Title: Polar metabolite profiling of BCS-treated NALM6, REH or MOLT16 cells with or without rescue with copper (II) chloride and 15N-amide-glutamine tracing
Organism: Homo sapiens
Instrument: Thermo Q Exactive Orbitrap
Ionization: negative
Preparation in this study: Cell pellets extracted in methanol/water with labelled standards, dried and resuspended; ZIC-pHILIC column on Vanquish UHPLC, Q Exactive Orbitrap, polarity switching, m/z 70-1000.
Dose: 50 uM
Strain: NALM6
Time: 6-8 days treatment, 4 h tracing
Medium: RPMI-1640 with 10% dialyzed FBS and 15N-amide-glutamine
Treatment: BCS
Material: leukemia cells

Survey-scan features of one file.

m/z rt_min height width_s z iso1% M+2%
288.997 10.79 1.7e5 16 - - -
410.988 10.79 1.3e5 12 - - -
391.014 10.79 1.2e5 10 - - -
247.027 10.79 1.2e5 11 - - -
335.976 10.81 1.9e5 28 - - -
580.956 10.81 1.5e5 22 - - -
319.012 10.81 1.4e6 10 1 11 -
348.027 10.81 4.3e5 15 - - -
198.987 10.81 3.2e5 16 - - -
396.971 10.81 2.7e5 21 - - -
275.022 10.81 2.5e5 10 - - -
445.054 10.81 2.3e5 10 - - -
350.026 10.81 1.7e5 17 - - -
365.053 10.81 1.6e5 12 - - -
109.042 10.81 1.5e5 44 - - -
321.028 10.81 1.5e5 21 - - -
307.008 10.81 1.3e5 18 - - -
129.094 10.81 1.2e5 31 - - -
476.049 10.81 1.2e5 12 - - -
305.033 10.81 1.2e5 14 - - -
304.992 10.81 1.2e5 14 - - -
137.026 10.81 1.1e5 34 - - -
361.023 10.84 8.3e5 13 1 14 -
100.041 10.84 6.7e5 89 - - -
362.006 10.84 5.4e5 10 - - -
78.959 10.84 5.2e5 15 - - -
318.016 10.84 3.6e5 10 - - -
236.042 10.84 3.0e5 9 - - -
112.990 10.84 2.8e5 7 - - -
359.007 10.84 2.6e5 10 - - -
379.966 10.84 2.5e5 25 1 19 -
387.043 10.84 2.4e5 13 - - -
407.009 10.84 1.7e5 18 - - -
392.029 10.84 1.6e5 9 - - -
317.033 10.84 1.6e5 13 - - -
193.036 10.84 1.4e5 16 - - -
365.018 10.84 1.4e5 14 - - -
346.062 10.84 1.2e5 10 - - -
273.073 10.86 8.9e5 12 1 12 -
289.034 10.86 8.3e5 15 1 9 -
243.063 10.86 3.6e5 12 - - -
168.992 10.86 2.9e5 12 - - -
350.073 10.86 2.3e5 15 - - -
356.063 10.86 1.9e5 11 - - -
242.055 10.86 1.8e5 9 - - -
444.081 10.86 1.5e5 16 - - -
322.078 10.86 1.3e5 22 - - -
345.058 10.88 7.1e5 15 - - -
192.053 10.89 9.0e5 12 1 7 -
465.089 10.89 6.6e5 13 1 21 8
381.982 10.89 3.3e5 33 - - -
307.031 10.89 2.1e5 10 - - -
166.056 10.89 2.0e5 33 - - -
213.053 10.89 1.5e5 13 - - -
406.044 10.89 1.5e5 43 - - -
351.021 10.89 1.5e5 9 - - -
365.037 10.91 1.4e6 13 1 12 -
381.032 10.91 1.9e5 12 - - -
163.075 10.91 1.2e5 33 - - -
88.988 10.94 9.5e5 33 - - -
118.016 10.94 3.4e5 16 - - -
155.001 10.94 3.1e5 18 - - -
134.047 10.94 1.8e5 13 - - -
257.042 10.94 1.3e5 16 - - -
389.018 10.96 4.3e5 10 - - -
392.017 10.96 1.2e6 21 - - -
170.995 10.96 6.8e5 13 - - -
146.011 10.96 2.7e5 9 - - -
338.074 10.96 2.7e5 19 1 23 -
266.089 10.96 2.2e5 12 - - -
149.011 10.96 2.0e5 9 - - -
213.079 10.96 1.6e5 30 - - -
388.021 10.96 1.5e5 8 - - -
452.050 10.96 1.4e5 10 - - -
306.084 10.96 1.3e5 10 - - -
143.073 10.96 1.1e5 28 - - -
326.974 10.99 2.4e5 9 - - -
83.025 10.99 1.2e5 36 - - -
135.073 11.01 7.3e5 4 - - -
127.005 11.01 7.0e5 16 - - -
459.002 11.01 5.9e5 13 - - -
310.989 11.01 3.8e5 12 - - -
81.046 11.01 2.1e5 92 - - -
86.025 11.01 2.1e5 139 - - -
328.938 11.01 1.3e5 9 - - -
76.012 11.01 1.2e5 6 - - -
535.038 11.03 1.1e5 12 - - -
134.991 11.04 8.5e5 7 - - -
365.084 11.04 8.5e5 16 1 16 -
78.959 11.04 3.5e5 6 - - -
155.002 11.04 2.9e5 6 - - -
497.056 11.04 1.7e5 12 - - -
426.032 11.04 1.6e5 5 - - -
168.014 11.04 1.6e5 33 - - -
571.092 11.04 1.4e5 22 - - -
233.012 11.04 1.3e5 9 - - -
247.047 11.04 1.2e5 36 - - -
88.988 11.06 1.5e6 7 - - -
164.058 11.06 1.1e6 16 - - -
157.013 11.06 8.0e5 47 - - -
208.047 11.06 4.2e5 15 - - -
116.037 11.06 2.5e5 44 - - -
527.067 11.06 1.8e5 12 - - -
574.091 11.06 1.7e5 9 - - -
286.920 11.06 1.4e5 6 - - -
135.026 11.09 1.9e6 9 - - -
72.993 11.09 1.1e6 7 - - -
135.024 11.09 6.7e5 16 - - -
423.047 11.09 5.3e5 18 - - -
534.971 11.09 5.1e5 12 - - -
452.994 11.09 3.1e5 25 - - -
278.057 11.09 2.7e5 9 - - -
422.786 11.09 2.5e5 3 - - -
273.026 11.09 2.2e5 18 - - -
199.171 11.09 2.2e5 88 - - -
237.026 11.09 1.8e5 20 - - -
567.049 11.09 1.6e5 10 - - -
86.001 11.09 1.5e5 6 - - -
311.063 11.09 1.3e5 19 - - -
279.053 11.10 8.3e5 22 - - -
290.008 11.10 1.3e5 9 1 20 -
737.978 11.11 7.3e5 16 - - -
319.044 11.11 4.5e5 19 - - -
332.063 11.11 3.5e5 29 1 31 -
647.005 11.11 3.0e5 10 1 37 -
422.985 11.11 2.8e5 21 - - -
73.030 11.11 1.9e5 16 - - -
318.047 11.11 1.4e5 7 - - -
371.539 11.11 1.3e5 4 - - -
547.965 11.11 1.3e5 9 - - -
565.048 11.13 8.0e5 14 - - -
289.116 11.13 4.4e5 10 - - -
323.077 11.13 1.4e5 22 - - -
379.033 11.13 1.2e6 31 - - -
307.048 11.13 9.1e5 18 1 15 -
566.046 11.13 5.7e5 13 - - -
422.790 11.13 3.5e5 5 1 10 -
378.037 11.13 3.1e5 30 - - -
105.759 11.13 2.7e5 21 - - -
281.464 11.13 2.3e5 4 - - -
368.484 11.13 2.0e5 9 - - -
352.041 11.13 1.9e5 34 - - -
281.052 11.13 1.9e5 9 - - -
533.093 11.13 1.9e5 11 - - -
427.027 11.13 1.5e5 10 - - -
175.030 11.13 1.4e5 6 - - -
309.993 11.13 1.3e5 4 - - -
535.973 11.13 1.2e5 15 - - -
587.980 11.13 1.2e5 16 - - -
117.018 11.13 1.1e5 6 - - -
423.248 11.15 3.0e5 6 - - -
87.009 11.16 1.3e6 9 - - -
438.983 11.16 5.9e5 10 1 17 -
78.959 11.16 5.8e5 15 - - -
207.007 11.16 4.8e5 16 - - -
350.042 11.16 3.8e5 34 - - -
89.006 11.16 3.8e5 16 - - -
428.016 11.16 3.5e5 15 - - -
545.970 11.16 3.3e5 16 1 42 -
206.936 11.16 3.2e5 16 - - -
207.029 11.16 2.4e5 13 - - -
233.155 11.16 2.0e5 13 - - -
265.471 11.16 1.6e5 9 - - -
497.138 11.16 1.6e5 11 - - -
282.021 11.16 1.5e5 9 - - -
365.521 11.16 1.3e5 4 - - -
516.975 11.16 1.3e5 9 2 48 -
261.026 11.16 1.2e5 4 - - -
365.073 11.16 1.2e5 7 - - -
257.982 11.18 1.2e6 3 1 12 -
135.027 11.18 2.1e6 9 - - -
506.992 11.18 1.6e6 14 - - -
351.038 11.18 1.4e6 41 - - -
134.049 11.18 8.4e5 15 1 12 -
135.039 11.18 6.9e5 21 - - -
367.486 11.18 5.3e5 10 2 31 -
98.025 11.18 2.9e5 146 - - -
306.052 11.18 2.5e5 16 - - -
424.055 11.18 2.2e5 7 - - -
421.998 11.18 1.7e5 19 - - -
138.039 11.18 1.6e5 18 - - -
394.901 11.18 1.4e5 6 - - -
282.519 11.18 1.2e5 6 - - -
129.094 11.18 1.1e5 10 - - -
426.021 11.20 1.5e6 15 - - -
531.950 11.20 1.3e5 13 - - -
264.473 11.21 1.6e6 13 2 16 -
135.037 11.21 1.5e6 21 1 13 -
363.069 11.21 1.0e6 28 - - -
392.904 11.21 7.8e5 13 - - -
437.007 11.21 2.3e5 19 - - -
402.996 11.21 2.2e5 13 - - -
93.035 11.21 2.0e5 19 - - -
738.980 11.21 1.9e5 12 - - -
104.036 11.21 1.9e5 12 - - -
109.042 11.21 1.7e5 52 - - -
228.985 11.21 1.6e5 16 - - -
260.861 11.21 1.5e5 12 - - -
266.052 11.21 1.3e5 16 - - -
244.971 11.21 1.3e5 12 - - -
74.001 11.21 1.2e5 15 - - -
403.992 11.23 2.1e5 13 - - -
80.965 11.23 5.8e5 296 - - -
303.036 11.23 3.8e5 16 - - -
291.084 11.23 3.3e5 22 - - -
171.140 11.23 2.6e5 22 - - -
135.040 11.23 2.5e5 10 - - -
307.068 11.23 1.6e5 12 - - -
346.057 11.23 1.4e5 12 - - -
200.987 11.23 1.3e5 6 - - -
362.052 11.25 3.7e5 13 1 10 -
325.071 11.26 6.5e5 21 - - -
308.979 11.26 4.9e5 13 - - -
176.021 11.26 2.8e5 15 - - -
128.999 11.26 1.8e5 53 - - -
211.002 11.26 1.8e5 12 - - -
380.036 11.26 1.6e5 28 - - -
379.068 11.26 1.6e5 8 - - -
362.042 11.26 1.5e5 21 - - -
227.202 11.26 1.3e5 4 - - -
333.058 11.26 1.2e5 12 - - -
380.065 11.28 4.2e5 17 - - -
309.047 11.28 2.1e5 12 - - -
364.072 11.28 1.9e5 9 - - -
130.016 11.28 1.3e5 52 - - -
363.038 11.31 5.6e5 18 - - -
334.042 11.31 1.4e5 10 - - -
131.037 11.31 1.2e5 19 - - -
99.009 11.33 6.7e5 4 - - -
158.011 11.33 3.8e5 15 - - -
368.008 11.33 3.5e5 12 1 19 -
88.041 11.33 3.1e5 15 - - -
114.021 11.33 2.8e5 21 - - -
112.990 11.33 2.3e5 12 - - -
190.037 11.33 2.2e5 40 - - -
424.055 11.33 1.6e5 4 - - -
192.024 11.33 1.2e5 27 - - -
168.014 11.33 1.2e5 82 - - -
467.045 11.35 1.6e5 11 - - -
259.023 11.35 7.9e5 12 1 11 -
335.074 11.35 2.9e5 18 - - -
422.792 11.35 1.7e5 12 - - -
267.036 11.35 1.1e5 15 - - -
228.997 11.38 1.2e6 47 - - -
241.013 11.38 1.3e5 12 - - -
158.024 11.38 1.3e5 13 - - -
580.026 11.38 1.2e5 16 1 44 -
198.016 11.38 1.1e5 12 - - -
261.949 11.40 1.3e6 15 1 8 10
201.053 11.40 7.1e5 13 1 8 -
423.000 11.40 2.8e5 10 - - -
317.016 11.40 2.7e5 15 1 16 -
373.101 11.40 1.7e5 13 - - -
360.106 11.40 1.5e5 12 - - -
96.970 11.43 1.3e6 31 - - -
135.026 11.43 8.1e5 13 - - -
341.073 11.43 6.8e5 13 - - -
135.027 11.43 6.5e5 7 - - -
357.971 11.43 4.1e5 16 1 15 12
372.004 11.43 2.0e5 16 1 22 -
438.995 11.43 1.8e5 12 - - -
245.042 11.43 1.4e5 4 - - -
213.079 11.43 1.3e5 16 - - -
468.066 11.45 1.9e5 13 - - -
197.978 11.45 1.6e5 7 - - -
470.061 11.47 1.2e6 13 - - -
362.994 11.48 2.4e5 129 - - -
678.083 11.48 2.2e5 13 1 42 -
342.076 11.48 1.4e5 10 1 13 -
168.985 11.48 1.3e5 28 - - -
135.046 11.48 1.1e5 7 - - -
257.982 11.50 1.6e6 3 1 13 17
307.989 11.50 2.7e5 5 - - -
397.964 11.50 2.4e5 8 - - -
602.988 11.50 2.2e5 4 - - -
276.988 11.50 1.5e5 6 - - -
390.037 11.50 1.4e5 9 - - -
394.993 11.50 1.2e5 46 - - -
394.987 11.50 1.2e5 7 - - -
391.033 11.50 6.4e5 6 1 14 -
471.064 11.50 2.0e5 14 1 35 -
213.021 11.50 1.3e5 37 - - -
206.032 11.53 1.0e6 19 - - -
184.987 11.53 5.0e5 16 - - -
72.993 11.53 4.0e5 24 - - -
154.976 11.53 2.4e5 13 - - -
368.977 11.55 1.3e5 12 - - -
334.023 11.55 3.3e5 12 - - -
667.024 11.55 1.8e5 33 1 23 -
451.074 11.55 1.7e5 17 - - -
643.118 11.55 1.5e5 13 - - -
334.011 11.57 1.1e6 13 - - -
275.041 11.57 1.4e5 30 - - -
421.043 11.58 1.1e6 24 - - -
88.004 11.58 3.7e5 88 - - -
403.045 11.58 1.4e5 18 - - -
245.031 11.58 1.3e5 16 - - -
127.017 11.58 1.3e5 19 - - -
263.022 11.60 3.5e5 12 - - -
365.018 11.60 1.5e5 13 1 31 29
350.054 11.60 1.5e5 18 - - -
188.021 11.60 9.5e5 43 - - -
149.011 11.60 6.4e5 13 - - -
246.991 11.60 1.5e5 9 - - -
162.042 11.60 1.3e5 19 - - -
261.967 11.60 1.3e5 19 - - -
135.042 11.60 1.2e5 6 - - -
135.026 11.63 5.1e5 13 - - -
135.027 11.63 3.7e5 13 - - -
359.074 11.63 2.8e5 19 - - -
235.047 11.63 2.6e5 15 - - -
239.004 11.63 2.6e5 28 - - -
297.047 11.63 1.4e5 22 - - -
94.993 11.63 1.3e5 22 - - -
135.040 11.63 1.1e5 12 - - -
488.051 11.65 2.4e5 15 - - -
404.028 11.65 2.1e6 21 1 17 -
403.032 11.65 6.1e5 20 - - -
214.017 11.65 5.4e5 37 - - -
126.021 11.65 1.9e5 33 - - -
316.012 11.65 1.5e5 12 - - -
135.947 11.65 1.2e5 81 - - -
332.044 11.65 1.2e5 16 - - -
122.026 11.65 1.2e5 63 - - -
134.990 11.68 3.6e5 13 - - -
232.028 11.68 2.4e5 27 - - -
293.050 11.68 2.2e5 22 - - -
144.032 11.68 2.1e5 46 - - -
265.057 11.68 1.8e5 12 - - -
129.057 11.68 1.7e5 456 - - -
334.047 11.68 1.7e5 10 - - -
101.061 11.68 1.2e5 83 - - -
335.043 11.70 5.1e5 18 1 13 -
395.028 11.70 1.8e5 36 - - -
197.997 11.70 1.7e5 21 - - -
333.047 11.70 1.7e5 19 - - -
348.058 11.73 3.0e5 16 - - -
135.074 11.73 2.5e5 10 - - -
179.021 11.73 1.7e5 13 - - -
98.967 11.73 1.6e5 156 - - -
197.978 11.73 1.6e5 25 - - -
197.980 11.73 1.2e5 6 - - -
143.073 11.73 1.2e5 19 - - -
337.023 11.75 5.2e5 9 - - -
450.090 11.75 1.6e5 18 1 33 -
336.026 11.75 1.6e5 9 - - -
439.035 11.75 8.3e5 10 1 16 -
365.035 11.75 3.2e5 23 1 19 14
405.048 11.75 2.9e5 14 - - -
440.998 11.75 2.0e5 12 - - -
410.103 11.75 1.4e5 20 1 27 -
232.011 11.77 1.3e5 10 - - -
406.044 11.78 1.1e6 14 - - -
362.085 11.78 1.0e6 12 1 12 -
267.036 11.78 9.9e5 13 - - -
312.008 11.78 6.3e5 33 - - -
417.053 11.78 5.4e5 10 - - -
423.058 11.78 5.3e5 15 - - -
578.960 11.78 5.0e5 21 1 27 -
237.026 11.78 4.6e5 27 - - -
426.070 11.78 2.9e5 33 - - -
164.985 11.78 2.7e5 7 - - -
353.054 11.78 1.9e5 10 - - -
343.031 11.78 1.6e5 12 - - -
393.049 11.78 1.6e5 19 - - -
408.060 11.78 1.5e5 16 - - -
129.094 11.78 1.5e5 78 - - -
381.079 11.80 2.4e5 16 - - -
397.044 11.80 1.5e5 10 - - -
367.050 11.80 3.1e5 12 1 19 -
408.048 11.80 2.4e5 14 - - -
168.982 11.80 2.3e5 10 - - -
140.982 11.80 2.1e5 12 - - -
383.065 11.80 1.9e5 10 - - -
285.026 11.80 1.9e5 15 1 8 -
485.060 11.80 1.8e5 9 - - -
170.011 11.80 1.5e5 34 - - -
323.061 11.80 1.5e5 16 - - -
671.056 11.80 1.3e5 8 1 33 -
157.088 11.80 1.3e5 21 - - -
449.037 11.80 1.2e5 12 - - -
381.049 11.82 3.5e5 17 1 16 -
457.025 11.82 1.3e5 10 - - -
87.009 11.83 1.7e6 18 - - -
100.989 11.83 1.7e6 13 - - -
424.055 11.83 1.6e6 16 - - -
441.051 11.83 1.6e6 12 1 13 4
409.100 11.83 7.1e5 19 - - -
443.014 11.83 3.8e5 11 1 22 -
453.089 11.83 2.4e5 25 1 21 -
673.072 11.83 2.4e5 10 1 21 -
572.123 11.83 2.1e5 7 - - -
419.068 11.83 1.9e5 10 - - -
397.062 11.83 1.8e5 20 - - -
288.976 11.83 1.6e5 16 - - -
407.048 11.83 1.4e5 12 - - -
173.027 11.83 1.4e5 21 - - -
410.047 11.83 1.2e5 9 - - -
617.153 11.85 4.8e5 13 1 20 -
209.042 11.85 2.7e5 15 - - -
